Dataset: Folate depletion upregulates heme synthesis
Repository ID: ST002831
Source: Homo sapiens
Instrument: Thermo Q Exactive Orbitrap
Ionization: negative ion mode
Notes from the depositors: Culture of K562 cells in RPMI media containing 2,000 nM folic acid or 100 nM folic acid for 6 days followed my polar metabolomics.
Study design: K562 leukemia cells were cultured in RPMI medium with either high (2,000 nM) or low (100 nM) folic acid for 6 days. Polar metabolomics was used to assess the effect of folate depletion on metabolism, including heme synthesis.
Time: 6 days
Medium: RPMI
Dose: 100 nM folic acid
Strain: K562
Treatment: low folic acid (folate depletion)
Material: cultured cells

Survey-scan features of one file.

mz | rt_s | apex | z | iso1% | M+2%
236.041 | 697 | 2.6e5 | - | - | -
305.062 | 697 | 1.9e5 | - | - | -
195.030 | 697 | 1.8e5 | - | - | -
359.073 | 697 | 1.1e5 | 1 | 8 | -
317.015 | 697 | 8.9e4 | 1 | 7 | -
169.051 | 697 | 8.1e4 | - | - | -
263.041 | 697 | 8.0e4 | - | - | -
357.047 | 698 | 2.7e5 | 1 | 15 | -
401.036 | 698 | 2.3e5 | 1 | 17 | -
243.014 | 698 | 1.4e5 | - | - | -
297.036 | 699 | 3.2e5 | 1 | 13 | -
179.020 | 699 | 2.9e5 | - | - | -
124.988 | 699 | 2.8e5 | - | - | -
164.056 | 699 | 2.4e5 | - | - | -
199.025 | 699 | 1.5e5 | - | - | -
137.024 | 699 | 9.9e4 | - | - | -
331.031 | 699 | 9.4e4 | - | - | -
335.062 | 699 | 7.2e4 | - | - | -
205.035 | 701 | 6.8e5 | 1 | 7 | -
126.020 | 701 | 1.5e5 | - | - | -
303.036 | 701 | 1.4e5 | 1 | 21 | -
183.005 | 701 | 1.4e5 | - | - | -
344.026 | 701 | 1.3e5 | 1 | 12 | -
168.981 | 701 | 1.2e5 | - | - | -
308.062 | 701 | 8.6e4 | - | - | -
212.020 | 701 | 8.1e4 | - | - | -
379.063 | 702 | 2.5e5 | 1 | 16 | -
450.089 | 702 | 1.4e5 | - | - | -
347.026 | 702 | 1.2e5 | 1 | 16 | -
374.997 | 702 | 1.2e5 | - | - | -
189.004 | 703 | 6.1e5 | 1 | 7 | -
186.004 | 703 | 3.9e5 | - | - | -
145.014 | 703 | 3.1e5 | - | - | -
114.020 | 703 | 2.7e5 | - | - | -
142.014 | 703 | 2.7e5 | - | - | -
124.004 | 703 | 2.0e5 | - | - | -
236.023 | 703 | 1.6e5 | - | - | -
358.039 | 703 | 1.5e5 | - | - | -
275.041 | 703 | 1.4e5 | - | - | -
492.093 | 703 | 1.4e5 | 1 | 20 | -
274.057 | 703 | 1.4e5 | 1 | 15 | -
480.080 | 703 | 1.3e5 | 1 | 16 | -
244.952 | 703 | 1.3e5 | - | - | -
383.010 | 703 | 1.2e5 | - | - | -
220.179 | 703 | 9.3e4 | - | - | -
233.030 | 703 | 9.2e4 | - | - | -
337.042 | 703 | 8.9e4 | - | - | -
115.004 | 703 | 7.6e4 | - | - | -
257.030 | 703 | 7.5e4 | - | - | -
285.025 | 703 | 7.4e4 | - | - | -
655.111 | 704 | 1.1e5 | 1 | 19 | -
275.052 | 704 | 8.0e4 | - | - | -
165.040 | 705 | 6.5e5 | - | - | -
78.959 | 705 | 4.5e5 | - | - | -
209.030 | 705 | 3.0e5 | - | - | -
170.009 | 705 | 2.9e5 | - | - | -
313.004 | 705 | 2.2e5 | - | - | -
333.057 | 705 | 2.2e5 | 1 | 11 | -
504.039 | 705 | 1.7e5 | 1 | 14 | -
167.994 | 705 | 1.5e5 | - | - | -
239.020 | 705 | 1.1e5 | - | - | -
160.025 | 705 | 1.1e5 | - | - | -
144.030 | 705 | 9.6e4 | - | - | -
123.056 | 705 | 7.3e4 | - | - | -
633.129 | 708 | 5.7e5 | 1 | 25 | 9
219.014 | 708 | 4.4e5 | - | - | -
264.072 | 708 | 2.7e5 | 1 | 9 | -
86.025 | 708 | 1.2e5 | - | - | -
329.062 | 708 | 1.2e5 | - | - | -
311.052 | 708 | 1.2e5 | - | - | -
649.094 | 708 | 7.8e4 | 1 | 34 | -
306.067 | 709 | 2.1e5 | - | - | -
588.075 | 709 | 1.7e5 | 1 | 23 | 6
72.993 | 710 | 4.2e5 | - | - | -
162.004 | 710 | 3.2e5 | - | - | -
245.030 | 710 | 3.0e5 | - | - | -
188.020 | 710 | 2.2e5 | - | - | -
293.956 | 710 | 1.1e5 | - | - | -
200.965 | 712 | 3.9e5 | - | - | -
128.968 | 712 | 2.0e5 | - | - | -
215.020 | 712 | 2.0e5 | - | - | -
290.947 | 712 | 1.8e5 | - | - | -
221.938 | 712 | 1.6e5 | - | - | -
88.991 | 712 | 1.3e5 | - | - | -
371.933 | 712 | 1.2e5 | - | - | -
226.932 | 712 | 9.3e4 | - | - | -
88.004 | 712 | 9.2e4 | - | - | -
232.014 | 712 | 9.1e4 | - | - | -
306.925 | 712 | 8.2e4 | - | - | -
299.916 | 713 | 1.3e5 | 1 | 33 | -
312.942 | 713 | 7.4e4 | - | - | -
287.953 | 714 | 6.2e5 | - | - | -
209.976 | 714 | 4.7e5 | - | - | -
110.970 | 714 | 4.2e5 | - | - | -
213.015 | 714 | 3.7e5 | - | - | -
233.011 | 714 | 3.0e5 | - | - | -
144.945 | 714 | 2.0e5 | - | - | -
132.995 | 714 | 1.9e5 | - | - | -
376.894 | 714 | 1.9e5 | 1 | 20 | -
261.072 | 714 | 1.8e5 | - | - | -
138.987 | 714 | 1.8e5 | - | - | -
319.031 | 714 | 1.3e5 | - | - | -
247.057 | 714 | 1.1e5 | - | - | -
204.980 | 714 | 1.1e5 | - | - | -
300.913 | 714 | 1.1e5 | - | - | -
211.971 | 714 | 1.0e5 | - | - | -
186.965 | 714 | 9.6e4 | - | - | -
433.042 | 714 | 9.2e4 | - | - | -
198.954 | 714 | 9.2e4 | - | - | -
192.962 | 714 | 8.8e4 | - | - | -
202.941 | 714 | 8.8e4 | - | - | -
242.030 | 714 | 8.8e4 | - | - | -
125.035 | 714 | 8.6e4 | - | - | -
304.996 | 714 | 7.9e4 | - | - | -
98.025 | 714 | 7.4e4 | - | - | -
500.068 | 715 | 3.8e5 | 1 | 24 | 6
434.038 | 715 | 3.4e5 | - | - | -
366.927 | 715 | 2.6e5 | 1 | 17 | -
269.942 | 715 | 2.2e5 | - | - | -
454.074 | 715 | 1.2e5 | 1 | 21 | -
334.022 | 715 | 1.1e5 | 1 | 20 | -
616.907 | 715 | 1.1e5 | 1 | 24 | 24
271.938 | 715 | 8.0e4 | - | - | -
309.046 | 716 | 7.0e5 | 1 | 11 | -
594.926 | 716 | 3.8e5 | 1 | 23 | 14
275.017 | 716 | 3.4e5 | 1 | 9 | -
308.978 | 716 | 2.8e5 | - | - | -
289.949 | 716 | 2.4e5 | 1 | 15 | -
348.916 | 716 | 1.8e5 | 1 | 15 | -
314.946 | 716 | 9.2e4 | - | - | -
610.906 | 716 | 9.1e4 | - | - | -
235.009 | 716 | 8.9e4 | - | - | -
608.953 | 716 | 8.8e4 | 1 | 26 | -
272.928 | 716 | 8.2e4 | - | - | -
315.047 | 716 | 7.5e4 | - | - | -
371.062 | 717 | 1.4e5 | - | - | -
204.015 | 719 | 7.3e5 | 1 | 7 | -
368.026 | 719 | 2.2e5 | 1 | 20 | -
284.041 | 719 | 1.1e5 | - | - | -
326.052 | 719 | 1.1e5 | 1 | 15 | -
362.044 | 719 | 8.5e4 | 1 | 39 | -
493.946 | 720 | 3.1e5 | 2 | 36 | -
417.022 | 720 | 1.6e5 | - | - | -
522.941 | 720 | 8.6e4 | 1 | 20 | -
518.956 | 721 | 5.6e5 | 1 | 22 | 14
392.903 | 721 | 3.9e5 | 1 | 23 | 14
416.014 | 721 | 3.0e5 | - | - | -
258.975 | 721 | 3.0e5 | 2 | 21 | -
111.020 | 721 | 2.8e5 | - | - | -
307.030 | 721 | 2.3e5 | 1 | 12 | -
520.907 | 721 | 2.3e5 | 1 | 15 | -
316.031 | 721 | 1.4e5 | 1 | 15 | -
264.942 | 721 | 9.8e4 | - | - | -
407.014 | 721 | 9.2e4 | - | - | -
204.051 | 721 | 8.5e4 | - | - | -
323.028 | 722 | 1.8e5 | - | - | -
304.982 | 722 | 1.7e5 | - | - | -
526.910 | 722 | 1.1e5 | 1 | 23 | 19
388.935 | 723 | 4.1e5 | 1 | 6 | -
78.959 | 723 | 3.7e5 | - | - | -
259.022 | 723 | 2.9e5 | 1 | 12 | -
318.047 | 723 | 2.4e5 | 1 | 10 | -
252.960 | 723 | 2.3e5 | - | - | -
442.017 | 723 | 2.1e5 | - | - | -
347.025 | 723 | 1.5e5 | 1 | 14 | -
248.041 | 723 | 1.4e5 | - | - | -
282.953 | 723 | 1.3e5 | - | - | -
364.982 | 723 | 1.3e5 | 1 | 20 | -
241.012 | 723 | 1.1e5 | - | - | -
500.959 | 723 | 9.7e4 | - | - | -
158.925 | 723 | 7.7e4 | - | - | -
375.040 | 724 | 6.3e5 | 1 | 21 | -
436.956 | 724 | 2.7e5 | 1 | 7 | 7
421.960 | 724 | 9.8e4 | 2 | 41 | -
211.001 | 725 | 3.9e5 | - | - | -
168.991 | 725 | 3.5e5 | - | - | -
196.923 | 725 | 2.6e5 | - | - | -
98.956 | 725 | 2.5e5 | - | - | -
85.029 | 725 | 1.2e5 | - | - | -
118.942 | 725 | 1.2e5 | - | - | -
144.980 | 725 | 1.2e5 | - | - | -
174.937 | 725 | 1.1e5 | - | - | -
312.949 | 725 | 9.4e4 | - | - | -
844.936 | 725 | 8.3e4 | - | - | -
231.014 | 725 | 7.9e4 | - | - | -
246.025 | 727 | 2.5e5 | 1 | 11 | -
343.993 | 727 | 1.0e5 | - | - | -
458.937 | 727 | 9.4e4 | - | - | -
191.009 | 727 | 8.8e4 | - | - | -
216.909 | 727 | 8.8e4 | - | - | -
335.043 | 727 | 7.4e4 | - | - | -
288.987 | 728 | 1.2e5 | - | - | -
212.989 | 729 | 1.5e5 | - | - | -
198.004 | 729 | 1.1e5 | - | - | -
678.988 | 729 | 8.4e4 | 1 | 28 | -
294.993 | 732 | 7.1e5 | 1 | 7 | 4
264.952 | 732 | 6.3e5 | - | - | -
293.997 | 732 | 1.9e5 | - | - | -
87.009 | 732 | 1.7e5 | - | - | -
154.014 | 732 | 1.2e5 | - | - | -
191.011 | 732 | 1.2e5 | - | - | -
343.009 | 732 | 8.3e4 | - | - | -
345.035 | 733 | 3.7e5 | - | - | -
360.971 | 734 | 3.9e5 | - | - | -
372.971 | 734 | 2.5e5 | - | - | -
370.042 | 734 | 1.3e5 | 1 | 14 | -
343.048 | 734 | 1.3e5 | 1 | 18 | -
431.046 | 736 | 1.1e5 | - | - | -
342.047 | 737 | 6.7e5 | 1 | 7 | 4
368.999 | 738 | 4.6e5 | 1 | 8 | -
259.009 | 738 | 2.1e5 | 1 | 11 | -
205.035 | 738 | 8.4e4 | - | - | -
228.051 | 738 | 7.7e4 | - | - | -
604.070 | 739 | 2.0e5 | 1 | 21 | -
299.051 | 739 | 1.8e5 | - | - | -
287.041 | 739 | 1.3e5 | - | - | -
251.469 | 740 | 6.6e5 | 2 | 20 | -
503.945 | 740 | 4.1e5 | 1 | 25 | 12
272.041 | 740 | 2.9e5 | - | - | -
127.004 | 740 | 2.8e5 | - | - | -
354.061 | 740 | 2.2e5 | 1 | 13 | -
402.011 | 740 | 1.3e5 | 1 | 12 | -
292.031 | 740 | 1.0e5 | - | - | -
453.089 | 740 | 9.8e4 | 1 | 20 | -
247.046 | 740 | 9.1e4 | - | - | -
216.015 | 740 | 7.6e4 | - | - | -
344.062 | 742 | 1.1e5 | - | - | -
252.468 | 742 | 8.2e4 | - | - | -
161.009 | 743 | 1.2e5 | - | - | -
322.042 | 744 | 1.0e5 | - | - | -
357.046 | 745 | 1.6e5 | - | - | -
274.020 | 745 | 1.1e5 | - | - | -
401.036 | 746 | 1.2e5 | 1 | 21 | -
413.036 | 746 | 1.1e5 | 1 | 25 | -
99.009 | 747 | 4.9e5 | - | - | -
233.030 | 747 | 8.9e4 | - | - | -
328.031 | 748 | 1.7e5 | 1 | 10 | -
157.006 | 749 | 8.2e4 | - | - | -
157.021 | 751 | 9.6e4 | - | - | -
142.998 | 753 | 1.7e5 | - | - | -
115.999 | 753 | 9.6e4 | - | - | -
422.088 | 756 | 1.9e5 | 1 | 19 | -
269.015 | 756 | 1.0e5 | - | - | -
136.040 | 756 | 1.0e5 | - | - | -
388.089 | 758 | 8.1e4 | 1 | 13 | -
269.042 | 760 | 7.2e4 | - | - | -
216.999 | 762 | 1.1e5 | - | - | -
78.959 | 762 | 9.1e4 | - | - | -
338.049 | 763 | 7.7e4 | - | - | -
185.045 | 764 | 2.1e5 | - | - | -
410.914 | 764 | 1.1e5 | - | - | -
273.025 | 764 | 9.6e4 | 1 | 11 | -
304.061 | 767 | 2.4e5 | 1 | 15 | -
318.047 | 767 | 1.2e5 | 1 | 10 | -
386.036 | 769 | 1.6e5 | - | - | -
214.987 | 769 | 1.2e5 | - | - | -
131.083 | 769 | 8.6e4 | - | - | -
337.041 | 771 | 2.1e5 | - | - | -
410.927 | 771 | 1.2e5 | - | - | -
239.003 | 771 | 1.1e5 | - | - | -
303.036 | 772 | 1.6e5 | 1 | 12 | -
291.036 | 772 | 1.1e5 | 1 | 13 | -
370.021 | 772 | 8.2e4 | - | - | -
403.052 | 773 | 5.6e5 | 1 | 18 | -
290.052 | 773 | 2.9e5 | 1 | 13 | -
133.014 | 773 | 2.7e5 | - | - | -
340.031 | 773 | 1.5e5 | 1 | 11 | -
319.031 | 773 | 9.3e4 | - | - | -
258.025 | 775 | 1.1e5 | - | - | -
331.031 | 775 | 9.2e4 | - | - | -
288.036 | 775 | 8.0e4 | - | - | -
115.004 | 775 | 7.2e4 | - | - | -
320.026 | 778 | 1.4e5 | 1 | 11 | -
601.010 | 778 | 9.1e4 | - | - | -
371.026 | 778 | 8.5e4 | - | - | -
350.036 | 780 | 4.0e5 | 1 | 18 | 3
204.015 | 780 | 2.6e5 | - | - | -
287.041 | 780 | 2.3e5 | 1 | 16 | -
177.004 | 780 | 1.4e5 | - | - | -
147.030 | 780 | 1.3e5 | - | - | -
302.052 | 780 | 9.5e4 | 1 | 20 | -
78.959 | 780 | 8.8e4 | - | - | -
442.017 | 780 | 8.1e4 | - | - | -
174.004 | 780 | 7.6e4 | - | - | -
330.047 | 781 | 1.9e5 | 1 | 18 | -
543.951 | 782 | 6.8e5 | 1 | 22 | 19
133.014 | 782 | 4.4e5 | - | - | -
271.472 | 782 | 2.4e5 | 2 | 25 | -
181.014 | 782 | 2.2e5 | - | - | -
201.004 | 782 | 2.1e5 | - | - | -
304.031 | 783 | 2.0e5 | - | - | -
565.933 | 783 | 7.9e4 | - | - | -
492.093 | 784 | 1.4e5 | 1 | 14 | -
201.040 | 784 | 7.8e4 | - | - | -
453.066 | 786 | 5.8e5 | 1 | 13 | 4
226.029 | 786 | 4.1e5 | 2 | 18 | -
240.015 | 786 | 1.7e5 | 1 | 8 | -
475.048 | 788 | 8.3e4 | 1 | 16 | -
319.042 | 788 | 7.5e4 | - | - | -
225.004 | 791 | 1.0e5 | - | - | -
343.042 | 791 | 9.0e4 | - | - | -
231.014 | 792 | 3.9e5 | 1 | 11 | -
159.030 | 793 | 2.5e5 | 1 | 6 | -
277.056 | 795 | 1.5e5 | 1 | 13 | 16
132.030 | 795 | 1.1e5 | - | - | -
301.020 | 795 | 9.4e4 | 1 | 15 | -
90.971 | 802 | 2.6e5 | - | - | -
96.977 | 802 | 8.1e4 | - | - | -
332.026 | 804 | 1.7e5 | 1 | 12 | -
328.031 | 806 | 4.6e5 | 1 | 12 | -
372.019 | 806 | 9.2e4 | - | - | -
161.009 | 808 | 3.7e5 | - | - | -
293.015 | 808 | 1.9e5 | - | - | -
261.025 | 808 | 8.4e4 | 1 | 11 | 17
204.999 | 808 | 7.6e4 | - | - | -
187.025 | 810 | 3.3e5 | 1 | 11 | -
217.035 | 810 | 1.3e5 | - | - | -
262.020 | 810 | 1.1e5 | 1 | 13 | -
216.999 | 810 | 8.8e4 | - | - | -
342.044 | 813 | 5.1e5 | 1 | 15 | -
90.971 | 813 | 2.7e5 | - | - | -
364.026 | 813 | 2.0e5 | 1 | 7 | -
216.051 | 813 | 2.0e5 | 1 | 10 | -
127.004 | 813 | 1.7e5 | - | - | -
323.025 | 813 | 1.6e5 | 1 | 12 | -
110.024 | 813 | 1.4e5 | - | - | -
424.036 | 813 | 1.4e5 | 1 | 13 | -
159.527 | 813 | 1.4e5 | - | - | -
211.025 | 813 | 1.3e5 | - | - | -
284.041 | 813 | 1.0e5 | - | - | -
239.020 | 813 | 9.6e4 | - | - | -
386.008 | 813 | 8.4e4 | - | - | -
173.009 | 813 | 7.6e4 | - | - | -
358.009 | 813 | 7.3e4 | - | - | -
292.031 | 815 | 8.7e4 | 1 | 14 | -
146.046 | 815 | 7.9e4 | - | - | -
186.004 | 817 | 5.2e5 | - | - | -
114.020 | 817 | 3.8e5 | - | - | -
100.986 | 817 | 1.8e5 | - | - | -
227.020 | 819 | 2.3e5 | - | - | -
153.067 | 821 | 2.8e5 | 1 | 7 | -
140.983 | 821 | 1.5e5 | - | - | -
240.015 | 821 | 1.1e5 | - | - | -
381.058 | 823 | 2.0e5 | - | - | -
94.993 | 823 | 1.1e5 | - | - | -
96.977 | 834 | 7.7e4 | - | - | -
315.047 | 837 | 4.6e5 | 1 | 12 | 4
145.098 | 839 | 6.8e5 | 1 | 6 | -
197.009 | 843 | 4.0e5 | 1 | 12 | -
125.024 | 843 | 2.0e5 | - | - | -
96.977 | 843 | 7.9e4 | - | - | -
186.004 | 850 | 1.9e5 | - | - | -
114.020 | 850 | 1.5e5 | - | - | -
228.932 | 850 | 1.3e5 | - | - | -
137.024 | 850 | 1.0e5 | - | - | -
273.025 | 852 | 2.4e5 | 1 | 12 | -
90.971 | 854 | 2.8e5 | - | - | -
188.939 | 854 | 1.8e5 | - | - | -
116.928 | 854 | 1.1e5 | - | - | -
137.024 | 858 | 1.7e5 | 1 | 13 | -
222.915 | 858 | 1.3e5 | - | - | -
331.067 | 862 | 1.9e5 | - | - | -
155.035 | 863 | 2.4e5 | 1 | 9 | -
225.004 | 864 | 7.8e4 | - | - | -
223.025 | 865 | 3.1e5 | - | - | -
228.023 | 865 | 2.5e5 | - | - | -
173.957 | 865 | 1.6e5 | - | - | -
143.108 | 867 | 2.7e5 | - | - | -
174.955 | 867 | 9.8e4 | - | - | -
156.078 | 869 | 2.3e5 | - | - | -
235.079 | 871 | 1.8e5 | - | - | -
235.121 | 871 | 1.4e5 | - | - | -
301.050 | 871 | 1.2e5 | - | - | -
178.060 | 874 | 2.8e5 | - | - | -
164.056 | 874 | 2.2e5 | - | - | -
565.294 | 875 | 8.8e4 | 1 | 29 | -
195.086 | 876 | 6.6e5 | 1 | 8 | -
156.078 | 876 | 2.8e5 | 1 | 7 | -
237.124 | 876 | 2.4e5 | - | - | -
347.216 | 876 | 2.3e5 | 1 | 13 | -
521.327 | 876 | 2.0e5 | 1 | 21 | -
391.180 | 876 | 1.7e5 | 1 | 11 | -
174.102 | 876 | 1.6e5 | 1 | 8 | -
229.062 | 876 | 1.5e5 | - | - | -
134.046 | 876 | 9.6e4 | - | - | -
213.084 | 876 | 7.5e4 | - | - | -
293.176 | 877 | 4.4e5 | 1 | 22 | -
290.052 | 877 | 2.5e5 | 1 | 12 | -
295.034 | 877 | 8.7e4 | - | - | -
294.135 | 877 | 7.7e4 | 1 | 20 | -
76.970 | 878 | 2.2e5 | - | - | -
183.113 | 878 | 2.2e5 | - | - | -
105.019 | 878 | 2.1e5 | - | - | -
203.020 | 878 | 1.2e5 | - | - | -
96.977 | 880 | 7.4e4 | - | - | -
169.098 | 880 | 7.3e4 | - | - | -
154.947 | 891 | 6.2e5 | - | - | -
232.925 | 891 | 3.1e5 | - | - | -
194.906 | 891 | 2.0e5 | - | - | -
186.004 | 893 | 1.7e5 | - | - | -
